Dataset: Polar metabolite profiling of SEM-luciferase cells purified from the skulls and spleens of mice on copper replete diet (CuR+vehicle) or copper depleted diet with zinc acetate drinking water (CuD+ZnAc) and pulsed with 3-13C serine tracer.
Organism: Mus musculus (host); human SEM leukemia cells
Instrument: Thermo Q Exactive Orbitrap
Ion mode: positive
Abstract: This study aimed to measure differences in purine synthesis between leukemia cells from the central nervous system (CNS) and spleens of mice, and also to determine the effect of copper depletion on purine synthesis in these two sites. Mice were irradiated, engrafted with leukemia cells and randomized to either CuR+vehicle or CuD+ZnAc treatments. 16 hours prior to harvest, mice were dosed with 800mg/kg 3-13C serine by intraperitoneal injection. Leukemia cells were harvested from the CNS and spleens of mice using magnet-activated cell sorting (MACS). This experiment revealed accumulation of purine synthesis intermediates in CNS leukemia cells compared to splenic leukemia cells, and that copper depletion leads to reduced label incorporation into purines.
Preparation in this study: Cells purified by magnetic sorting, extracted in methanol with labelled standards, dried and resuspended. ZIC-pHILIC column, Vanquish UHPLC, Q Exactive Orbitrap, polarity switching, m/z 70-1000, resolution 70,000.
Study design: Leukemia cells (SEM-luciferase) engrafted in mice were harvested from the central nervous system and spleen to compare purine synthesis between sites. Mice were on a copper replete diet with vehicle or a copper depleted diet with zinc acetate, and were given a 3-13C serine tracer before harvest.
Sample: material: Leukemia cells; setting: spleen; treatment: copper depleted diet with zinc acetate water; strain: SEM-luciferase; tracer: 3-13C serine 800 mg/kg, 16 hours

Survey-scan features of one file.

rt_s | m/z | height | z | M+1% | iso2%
888 | 226.104 | 4.9e4 | - | - | -
890 | 119.085 | 2.0e5 | - | - | -
890 | 140.106 | 5.9e4 | - | - | -
891 | 201.232 | 6.0e4 | - | - | -
891 | 252.117 | 5.6e4 | - | - | -
891 | 72.044 | 4.6e4 | - | - | -
892 | 204.911 | 5.6e4 | - | - | -
892 | 196.169 | 5.1e4 | - | - | -
892 | 334.297 | 4.8e4 | - | - | -
893 | 183.964 | 5.9e4 | - | - | -
893 | 70.065 | 5.2e4 | - | - | -
893 | 201.167 | 4.7e4 | - | - | -
894 | 209.043 | 5.5e4 | - | - | -
894 | 173.132 | 4.9e4 | - | - | -
895 | 162.091 | 7.0e4 | - | - | -
895 | 234.181 | 6.8e4 | - | - | -
895 | 200.091 | 5.1e4 | - | - | -
895 | 297.949 | 5.1e4 | - | - | -
897 | 208.059 | 6.4e4 | - | - | -
897 | 227.125 | 6.0e4 | - | - | -
897 | 170.153 | 5.9e4 | - | - | -
898 | 333.286 | 6.8e4 | - | - | -
898 | 254.133 | 5.0e4 | - | - | -
899 | 267.076 | 6.6e4 | - | - | -
899 | 145.133 | 5.5e4 | - | - | -
899 | 184.169 | 4.9e4 | - | - | -
900 | 119.085 | 2.3e5 | - | - | -
900 | 709.483 | 5.6e4 | - | - | -
900 | 143.045 | 4.7e4 | - | - | -
901 | 438.196 | 5.5e4 | - | - | -
901 | 156.029 | 5.5e4 | - | - | -
901 | 188.091 | 5.4e4 | - | - | -
901 | 284.212 | 5.4e4 | - | - | -
903 | 118.081 | 9.7e4 | - | - | -
903 | 244.927 | 4.5e4 | - | - | -
904 | 464.345 | 9.0e4 | - | - | -
904 | 101.115 | 8.2e4 | - | - | -
904 | 340.332 | 7.7e4 | - | - | -
904 | 234.913 | 5.1e4 | - | - | -
905 | 272.214 | 6.5e4 | - | - | -
